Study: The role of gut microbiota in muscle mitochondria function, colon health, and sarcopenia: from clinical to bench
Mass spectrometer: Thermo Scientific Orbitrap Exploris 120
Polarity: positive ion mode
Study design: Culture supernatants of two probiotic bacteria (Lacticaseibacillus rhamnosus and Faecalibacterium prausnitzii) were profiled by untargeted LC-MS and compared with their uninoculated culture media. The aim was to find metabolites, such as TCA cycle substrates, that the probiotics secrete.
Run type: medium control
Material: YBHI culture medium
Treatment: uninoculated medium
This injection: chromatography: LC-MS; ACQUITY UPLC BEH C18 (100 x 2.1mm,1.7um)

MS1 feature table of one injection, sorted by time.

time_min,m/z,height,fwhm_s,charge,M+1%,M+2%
2.29,140.1,3.6e5,3,-,-,-
2.29,714.4,3.2e5,5,-,-,-
2.29,544.3,3.0e5,3,-,-,-
2.29,184.1,3.0e5,4,-,-,-
2.30,447.3,2.2e6,6,1,26,-
2.30,769.4,1.8e6,3,1,42,-
2.30,407.2,1.6e6,6,-,-,-
2.30,255.2,9.4e5,3,-,-,-
2.30,432.2,7.5e5,4,-,-,-
2.30,174.0,5.5e5,4,-,-,-
2.30,344.2,5.5e5,6,-,-,-
2.30,785.3,4.3e5,3,-,-,-
2.30,83.0,2.6e5,3,-,-,-
2.30,792.5,2.4e5,12,-,-,-
2.30,159.1,2.4e5,3,-,-,-
2.31,572.3,1.8e6,3,1,37,-
2.31,651.4,8.7e5,3,1,34,-
2.31,594.3,7.7e5,3,1,33,-
2.31,362.2,6.5e5,8,-,-,-
2.32,510.3,2.6e6,3,1,22,-
2.32,245.2,2.4e6,4,-,-,-
2.32,350.2,2.0e6,7,1,15,-
2.32,457.3,1.2e6,4,-,-,-
2.32,291.2,8.3e5,6,-,-,-
2.32,397.2,8.2e5,6,-,-,-
2.32,337.2,4.7e5,6,-,-,-
2.32,221.1,4.0e5,3,-,-,-
2.32,375.2,2.4e5,6,-,-,-
2.34,181.1,8.7e5,3,-,-,-
2.34,247.1,7.2e5,3,-,-,-
2.34,176.1,4.7e5,3,-,-,-
2.35,455.2,2.6e6,4,1,25,-
2.35,352.2,1.7e6,5,-,-,-
2.35,345.1,1.0e6,4,-,-,-
2.35,760.5,9.3e5,7,1,44,-
2.35,774.5,8.1e5,5,1,53,-
2.35,101.3,7.7e5,6,-,-,-
2.35,471.2,6.8e5,6,-,-,-
2.35,259.1,5.3e5,4,-,-,-
2.35,446.2,4.3e5,5,-,-,-
2.35,101.4,3.3e5,6,-,-,-
2.35,582.1,3.1e5,6,-,-,-
2.36,401.3,2.7e6,4,-,-,-
2.36,98.8,2.2e6,6,-,-,-
2.36,927.4,1.9e6,6,1,73,27
2.36,365.2,1.7e6,3,-,-,-
2.36,528.3,1.5e6,4,-,-,-
2.36,320.2,1.4e6,10,-,-,-
2.36,613.4,1.3e6,3,-,-,-
2.36,201.1,1.2e6,4,-,-,-
2.36,98.9,1.0e6,6,-,-,-
2.36,153.1,6.1e5,7,-,-,-
2.36,482.3,6.1e5,4,-,-,-
2.36,734.4,4.4e5,4,-,-,-
2.36,712.4,4.3e5,4,-,-,-
2.36,683.5,3.8e5,7,1,38,-
2.36,750.4,3.6e5,7,-,-,-
2.36,732.4,3.6e5,5,-,-,-
2.36,708.5,2.7e5,7,-,-,-
2.36,191.1,2.7e5,5,-,-,-
2.37,360.2,3.9e6,10,-,-,-
2.37,166.1,2.0e6,5,-,-,-
2.37,504.3,1.9e6,4,-,-,-
2.37,538.3,1.3e6,3,1,29,-
2.37,645.4,1.1e6,11,1,30,-
2.37,669.5,9.7e5,9,1,42,-
2.37,338.2,7.9e5,5,-,-,-
2.37,610.3,7.7e5,3,1,28,-
2.37,496.3,7.3e5,6,1,42,-
2.37,677.4,5.7e5,3,1,59,-
2.37,709.4,4.5e5,3,-,-,-
2.37,554.3,4.1e5,5,-,-,-
2.37,667.4,4.0e5,6,-,-,-
2.37,736.5,2.6e5,3,-,-,-
2.38,343.2,3.7e6,19,-,-,-
2.38,477.3,2.9e6,5,1,30,-
2.38,493.2,1.9e6,3,1,23,-
2.38,516.3,1.9e6,3,-,-,-
2.38,520.3,1.8e6,4,1,20,-
2.38,550.3,1.8e6,5,-,-,-
2.38,988.5,1.7e6,3,1,67,16
2.38,120.1,1.7e6,3,-,-,-
2.38,615.4,1.7e6,5,1,46,-
2.38,590.3,1.6e6,3,1,32,-
2.38,340.2,1.6e6,9,-,-,-
2.38,135.1,1.2e6,5,1,16,-
2.38,534.3,1.1e6,5,1,26,-
2.38,597.4,7.4e5,9,-,-,-
2.38,588.3,7.0e5,5,-,-,-
2.38,521.2,6.7e5,3,-,-,-
2.38,543.2,6.6e5,2,-,-,-
2.38,694.4,6.2e5,5,1,51,-
2.38,497.2,5.4e5,4,-,-,-
2.38,70.7,5.4e5,3,-,-,-
2.38,257.1,5.3e5,3,-,-,-
2.38,371.2,4.6e5,5,-,-,-
2.38,693.4,3.8e5,5,-,-,-
2.38,663.4,3.5e5,5,-,-,-
2.38,596.3,2.8e5,3,-,-,-
2.38,476.3,2.8e5,7,-,-,-
2.38,648.4,2.5e5,9,-,-,-
2.39,658.3,2.8e6,4,1,21,11
2.39,546.3,1.9e6,3,1,22,-
2.39,167.1,1.8e6,3,1,11,-
2.39,605.4,1.7e6,4,1,29,15
2.39,575.4,1.7e6,3,-,-,-
2.39,576.3,1.4e6,3,1,32,-
2.39,601.4,1.4e6,3,-,-,-
2.39,109.1,1.2e6,3,-,-,-
2.39,626.3,1.0e6,3,-,-,-
2.39,544.3,9.7e5,5,-,-,-
2.39,643.4,9.5e5,6,-,-,-
2.39,630.4,9.1e5,5,1,64,-
2.39,641.4,8.5e5,5,-,-,-
2.39,674.3,7.6e5,4,-,-,-
2.39,524.3,7.5e5,11,-,-,-
2.39,1010.5,6.2e5,3,1,53,-
2.39,90.1,6.2e5,17,-,-,-
2.39,356.2,5.3e5,9,-,-,-
2.39,179.1,3.5e5,5,-,-,-
2.40,589.4,2.0e6,3,-,-,-
2.40,580.3,1.1e6,5,1,48,-
2.40,310.2,1.1e6,5,-,-,-
2.40,619.4,8.0e5,5,-,-,-
2.40,157.1,3.7e5,5,-,-,-
2.41,112.1,3.2e6,3,-,-,-
2.41,564.3,2.7e6,5,1,30,-
2.41,506.2,2.3e6,3,1,27,-
2.41,251.1,1.6e6,3,-,-,-
2.41,653.4,1.4e6,4,1,38,-
2.41,348.2,1.3e6,3,1,18,-
2.41,324.2,1.3e6,7,-,-,-
2.41,675.4,1.3e6,7,1,37,-
2.41,207.1,1.0e6,4,-,-,-
2.41,392.2,9.2e5,4,-,-,-
2.41,488.2,9.2e5,3,-,-,-
2.41,171.1,8.6e5,7,-,-,-
2.41,219.1,5.9e5,7,-,-,-
2.41,266.1,5.7e5,3,-,-,-
2.41,697.4,4.6e5,5,-,-,-
2.41,571.3,4.4e5,5,-,-,-
2.41,611.4,3.5e5,4,-,-,-
2.41,341.2,3.0e5,6,-,-,-
2.41,625.3,2.9e5,7,-,-,-
2.41,143.1,2.4e5,7,-,-,-
2.42,421.2,1.6e6,5,-,-,-
2.42,592.3,1.5e6,7,1,43,-
2.42,195.1,9.3e5,4,-,-,-
2.42,187.1,7.8e5,7,-,-,-
2.42,391.2,5.3e5,7,-,-,-
2.42,662.4,3.9e5,6,-,-,-
2.42,579.3,2.8e5,3,-,-,-
2.44,484.3,1.6e6,8,1,23,-
2.44,239.1,1.5e6,3,1,13,-
2.44,536.3,1.3e6,5,1,30,-
2.44,227.1,1.0e6,4,-,-,-
2.44,313.2,5.6e5,3,-,-,-
2.44,104.1,5.4e5,4,-,-,-
2.44,495.3,5.3e5,3,-,-,-
2.44,437.2,4.6e5,12,-,-,-
2.44,503.2,4.5e5,5,-,-,-
2.44,248.1,3.5e5,3,-,-,-
2.44,467.2,2.8e5,6,-,-,-
2.44,522.3,2.7e5,9,-,-,-
2.44,379.2,2.3e5,4,-,-,-
2.45,322.2,1.1e6,3,1,17,-
2.45,701.4,8.2e5,5,-,-,-
2.45,472.3,5.3e5,13,-,-,-
2.45,414.3,4.9e5,15,-,-,-
2.45,864.4,4.1e5,3,-,-,-
2.45,929.5,3.0e5,4,-,-,-
2.46,274.2,3.8e6,5,1,15,-
2.46,528.3,1.3e6,5,-,-,-
2.46,570.3,1.1e6,3,-,-,-
2.46,624.2,8.4e5,4,1,60,-
2.46,702.4,8.1e5,3,-,-,-
2.46,395.2,7.9e5,5,-,-,-
2.46,723.4,7.8e5,5,-,-,-
2.46,347.2,5.5e5,3,-,-,-
2.46,296.2,5.3e5,5,-,-,-
2.46,130.1,4.7e5,8,-,-,-
2.46,640.2,3.7e5,3,-,-,-
2.46,596.4,2.4e5,12,-,-,-
2.46,271.2,2.4e5,5,-,-,-
2.47,373.2,3.1e6,7,1,18,-
2.47,639.3,2.8e6,5,1,40,-
2.47,498.3,2.4e6,5,1,35,18
2.47,212.1,2.1e6,4,-,-,-
2.47,679.3,1.7e6,3,1,37,-
2.47,499.2,1.5e6,4,1,27,-
2.47,306.1,1.3e6,7,-,-,-
2.47,416.2,1.0e6,4,-,-,-
2.47,197.1,9.4e5,7,-,-,-
2.47,587.3,8.7e5,4,-,-,-
2.47,183.1,8.1e5,4,1,18,-
2.47,740.5,6.5e5,7,1,49,-
2.47,943.5,6.4e5,3,1,50,-
2.47,336.2,5.4e5,6,-,-,-
2.47,836.5,5.0e5,6,-,-,-
2.47,569.4,4.5e5,9,-,-,-
2.47,468.3,3.5e5,7,-,-,-
2.47,859.5,3.5e5,5,-,-,-
2.47,839.5,3.1e5,6,1,63,-
2.47,778.4,3.0e5,3,-,-,-
2.47,586.3,2.9e5,5,-,-,-
2.47,450.2,2.6e5,4,-,-,-
2.47,519.3,2.5e5,6,-,-,-
2.47,614.9,2.4e5,3,-,-,-
2.48,251.1,3.5e6,5,-,-,-
2.48,299.2,2.6e6,3,-,-,-
2.48,514.3,1.8e6,3,-,-,-
2.48,282.2,8.0e5,3,1,22,-
2.48,542.3,7.5e5,6,-,-,-
2.48,181.1,7.1e5,8,-,-,-
2.48,381.2,5.7e5,5,-,-,-
2.48,921.5,4.9e5,3,1,59,-
2.48,471.2,4.0e5,3,-,-,-
2.48,568.3,2.9e5,5,-,-,-
2.48,138.1,2.4e5,3,-,-,-
2.49,788.5,2.1e6,4,1,48,-
2.49,287.2,2.0e6,3,-,-,-
2.49,689.4,1.5e6,3,1,40,-
2.49,574.3,8.8e5,5,-,-,-
2.49,659.4,6.3e5,4,-,-,-
2.49,810.4,3.9e5,4,1,53,-
2.49,469.2,3.8e5,4,-,-,-
2.49,825.5,2.8e5,5,-,-,-
2.50,556.4,3.2e6,4,1,32,-
2.50,116.1,2.7e6,4,-,-,-
2.50,213.2,2.2e6,4,1,12,-
2.50,173.1,1.3e6,4,-,-,-
2.50,453.2,1.2e6,5,1,42,-
2.50,334.1,1.1e6,4,-,-,-
2.50,366.2,8.5e5,5,-,-,-
2.50,176.1,6.6e5,3,-,-,-
2.50,193.1,2.2e5,5,-,-,-
2.51,350.2,3.6e6,5,1,19,-
2.51,754.4,2.9e6,3,1,37,-
2.51,344.2,2.3e6,5,1,13,-
2.51,333.2,1.5e6,3,-,-,-
2.51,867.5,1.4e6,3,1,48,-
2.51,758.4,1.3e6,4,1,39,-
2.51,777.5,5.5e5,3,-,-,-
2.51,660.4,5.2e5,3,-,-,-
2.51,833.5,4.0e5,4,-,-,-
2.51,72.8,3.0e5,4,-,-,-
2.51,671.4,2.8e5,4,-,-,-
2.51,882.6,2.6e5,5,-,-,-
2.52,802.5,3.4e6,3,1,46,9
2.52,85.5,3.3e6,3,-,-,-
2.52,815.5,3.0e6,3,1,48,16
2.52,783.5,2.9e6,6,1,42,-
2.52,246.2,2.8e6,3,-,-,-
2.52,960.5,2.5e6,3,1,57,15
2.52,734.4,2.3e6,3,1,47,-
2.52,609.3,2.0e6,3,-,-,-
2.52,1011.6,1.9e6,3,1,63,-
2.52,743.5,1.8e6,3,1,39,-
2.52,79.2,1.4e6,3,-,-,-
2.52,85.6,1.4e6,2,-,-,-
2.52,807.4,1.3e6,2,-,-,-
2.52,757.5,1.3e6,3,-,-,-
2.52,864.6,1.3e6,3,1,43,-
2.52,823.5,1.1e6,4,1,34,-
2.52,677.4,9.9e5,5,-,-,-
2.52,837.4,9.4e5,3,-,-,-
2.52,813.5,8.9e5,3,-,-,-
2.52,728.4,7.7e5,5,-,-,-
2.52,731.4,7.7e5,3,-,-,-
2.52,464.3,7.3e5,9,-,-,-
2.52,686.4,6.7e5,7,1,54,-
2.52,401.8,6.4e5,3,-,-,-
2.52,779.5,5.8e5,3,-,-,-
2.52,1033.6,5.4e5,3,1,62,-
2.52,79.3,4.1e5,4,-,-,-
2.52,875.5,4.0e5,5,1,75,-
2.52,87.9,3.9e5,4,-,-,-
2.52,820.5,3.6e5,5,-,-,-
2.52,730.4,3.0e5,4,-,-,-
2.52,725.4,2.7e5,7,-,-,-
2.53,483.3,1.2e6,3,-,-,-
2.53,827.5,9.4e5,3,-,-,-
2.53,946.5,9.2e5,3,1,53,-
2.53,688.4,5.5e5,5,-,-,-
2.53,722.4,2.7e5,5,-,-,-
2.53,162.1,2.6e5,10,-,-,-
2.53,126.1,2.4e5,9,-,-,-
2.55,443.3,3.2e6,7,-,-,-
2.55,153.1,1.7e6,4,-,-,-
2.55,74.1,6.7e5,3,-,-,-
2.55,179.1,3.8e5,11,-,-,-
2.56,578.3,2.8e6,3,1,34,-
2.56,269.2,2.7e6,3,1,17,-
2.56,182.1,1.9e6,6,-,-,-
2.56,193.1,1.0e6,7,-,-,-
2.56,392.2,8.6e5,6,-,-,-
2.56,532.3,7.9e5,9,-,-,-
2.56,529.3,7.5e5,4,-,-,-
2.56,211.1,5.9e5,9,-,-,-
2.56,541.3,3.5e5,8,-,-,-
2.56,248.1,3.2e5,5,-,-,-
2.56,507.2,3.0e5,5,-,-,-
2.56,908.6,2.5e5,3,-,-,-
2.57,227.1,1.8e6,4,-,-,-
2.57,291.1,6.4e5,4,-,-,-
2.57,267.1,4.5e5,3,-,-,-
2.57,155.1,4.4e5,7,-,-,-
2.58,516.3,3.2e6,3,1,24,-
2.58,217.1,2.2e6,3,1,14,-
2.58,300.2,2.2e6,3,-,-,-
2.58,672.4,1.6e6,4,1,35,-
2.58,222.2,1.2e6,3,-,-,-
2.58,94.1,8.5e5,3,-,-,-
2.58,982.5,7.0e5,5,-,-,-
2.58,658.4,4.3e5,5,-,-,-
2.59,790.4,3.5e6,7,-,-,-
2.59,320.2,3.3e6,3,-,-,-
2.59,194.2,3.2e6,3,-,-,-
2.59,524.3,2.4e6,3,1,46,-
2.59,799.5,2.4e6,7,1,48,-
2.59,990.5,2.3e6,3,1,68,-
2.59,573.3,2.1e6,3,-,-,-
2.59,581.4,2.1e6,3,1,36,-
2.59,726.4,1.9e6,3,-,-,-
2.59,650.3,1.6e6,10,-,-,-
2.59,310.2,1.3e6,3,-,-,-
2.59,221.1,9.9e5,3,-,-,-
2.59,665.3,9.4e5,4,-,-,-
2.59,821.4,9.2e5,3,-,-,-
2.59,595.3,8.6e5,3,-,-,-
2.59,171.1,8.4e5,4,-,-,-
2.59,540.3,7.7e5,12,-,-,-
2.59,165.1,4.8e5,10,-,-,-
2.59,855.5,4.6e5,3,-,-,-
2.60,301.2,3.4e6,3,-,-,-
2.60,643.4,3.1e6,4,1,47,-
2.60,411.3,3.1e6,5,1,16,-
2.60,421.2,3.1e6,4,1,24,-
2.60,389.2,3.0e6,5,-,-,-
2.60,560.3,2.7e6,3,1,24,-
2.60,440.3,2.5e6,8,-,-,-
2.60,187.1,2.5e6,3,-,-,-
2.60,788.5,2.5e6,3,1,53,-
2.60,403.3,1.9e6,4,-,-,-
2.60,609.4,1.8e6,3,-,-,-
2.60,457.3,1.4e6,3,-,-,-
2.60,465.2,1.1e6,4,-,-,-
2.60,425.2,1.1e6,5,-,-,-
2.60,547.3,1.1e6,5,-,-,-
2.60,481.3,8.7e5,5,-,-,-
2.60,437.2,8.5e5,5,-,-,-
2.60,484.3,8.4e5,7,-,-,-
2.60,695.3,7.2e5,2,-,-,-
2.60,476.3,5.7e5,7,-,-,-
2.60,358.1,5.4e5,11,-,-,-
2.60,720.4,5.0e5,5,-,-,-
2.60,871.5,3.8e5,3,-,-,-
2.61,290.2,3.6e6,4,-,-,-
2.61,338.2,2.0e6,4,-,-,-
2.61,326.2,1.9e6,3,-,-,-
2.61,247.1,1.7e6,3,-,-,-
2.61,402.2,1.2e6,3,-,-,-
2.61,523.2,9.9e5,3,-,-,-
2.61,324.2,7.5e5,5,-,-,-
2.61,588.3,7.2e5,5,-,-,-
2.61,831.4,5.8e5,4,-,-,-
2.61,231.2,4.3e5,5,-,-,-
2.61,268.1,4.1e5,2,-,-,-
2.61,499.3,3.9e5,5,-,-,-
2.62,103.1,3.9e6,3,-,-,-
2.62,458.2,3.8e6,3,1,32,-
2.62,259.2,3.4e6,3,-,-,-
2.62,272.2,2.3e6,3,-,-,-
2.62,299.2,1.3e6,3,-,-,-
2.62,107.0,1.2e6,3,-,-,-
2.62,766.5,1.1e6,5,1,75,-
2.62,333.2,1.1e6,5,-,-,-
2.62,838.5,1.1e6,5,1,40,-
2.62,273.1,8.3e5,3,-,-,-
2.62,139.1,7.9e5,4,-,-,-
2.62,174.1,7.9e5,6,-,-,-
2.62,451.2,7.7e5,3,-,-,-
2.62,85.1,7.4e5,3,-,-,-
2.62,366.2,7.2e5,5,-,-,-
2.62,147.1,6.7e5,3,-,-,-
2.62,89.1,6.6e5,7,-,-,-
2.62,529.3,5.0e5,3,-,-,-
2.62,354.1,3.9e5,3,-,-,-
2.62,550.3,3.4e5,8,-,-,-
2.63,489.3,3.8e6,9,-,-,-
2.63,661.4,3.7e6,3,1,36,-
2.63,313.1,1.8e6,3,-,-,-
2.63,433.3,1.8e6,5,-,-,-
2.63,153.1,1.5e6,4,-,-,-
2.63,262.1,1.3e6,3,-,-,-
2.63,264.1,1.2e6,5,-,-,-
2.63,472.3,1.1e6,3,-,-,-
2.63,279.1,9.3e5,3,-,-,-
2.63,455.2,7.0e5,3,-,-,-
2.63,296.2,6.4e5,3,-,-,-
